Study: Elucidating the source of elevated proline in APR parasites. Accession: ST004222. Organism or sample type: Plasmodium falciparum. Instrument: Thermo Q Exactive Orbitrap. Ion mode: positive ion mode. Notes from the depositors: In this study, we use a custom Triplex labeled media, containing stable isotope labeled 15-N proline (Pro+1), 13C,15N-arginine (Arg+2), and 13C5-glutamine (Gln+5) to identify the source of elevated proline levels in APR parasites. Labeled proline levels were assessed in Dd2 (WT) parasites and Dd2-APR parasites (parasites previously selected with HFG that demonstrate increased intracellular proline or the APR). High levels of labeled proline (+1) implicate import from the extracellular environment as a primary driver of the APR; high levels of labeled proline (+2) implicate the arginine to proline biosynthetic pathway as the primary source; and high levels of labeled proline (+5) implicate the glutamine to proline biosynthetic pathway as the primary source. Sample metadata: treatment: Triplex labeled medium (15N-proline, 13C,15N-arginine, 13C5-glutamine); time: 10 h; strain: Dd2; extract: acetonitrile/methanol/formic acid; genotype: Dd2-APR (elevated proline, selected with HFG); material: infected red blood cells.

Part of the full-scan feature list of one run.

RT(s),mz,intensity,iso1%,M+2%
315,341.305,2.3e5,23,-
315,550.630,2.1e5,-,-
315,616.125,2.1e5,34,-
315,513.320,1.8e5,28,-
315,77.038,1.0e6,8,-
315,685.168,2.9e5,-,-
315,205.069,2.5e5,-,-
315,672.142,2.1e5,-,-
315,477.298,2.0e5,24,-
315,87.055,1.8e5,-,-
316,214.173,3.5e5,-,-
316,495.309,2.9e5,38,-
316,214.124,3.6e5,14,-
316,110.522,2.5e5,-,-
317,214.009,3.3e5,-,-
317,214.056,3.6e5,-,-
317,214.172,3.5e5,-,-
318,734.148,2.1e5,52,-
318,616.231,2.0e5,46,-
318,214.125,3.4e5,-,-
319,214.081,3.0e5,-,-
319,214.121,3.3e5,-,-
319,107.070,2.0e5,-,-
319,776.560,8.7e5,49,-
319,225.096,3.3e5,-,-
319,616.125,2.2e5,-,-
320,155.054,3.3e5,-,-
320,684.165,7.4e5,-,-
320,153.060,7.1e5,-,-
320,657.204,5.0e5,38,-
320,774.544,4.5e5,41,-
320,204.087,2.4e5,-,-
320,767.226,1.6e5,-,-
320,778.575,8.8e5,-,-
320,214.009,3.2e5,-,-
320,214.059,2.7e5,-,-
320,780.591,8.6e5,48,-
320,214.124,3.4e5,-,-
321,186.076,2.0e5,-,-
321,214.054,3.2e5,9,-
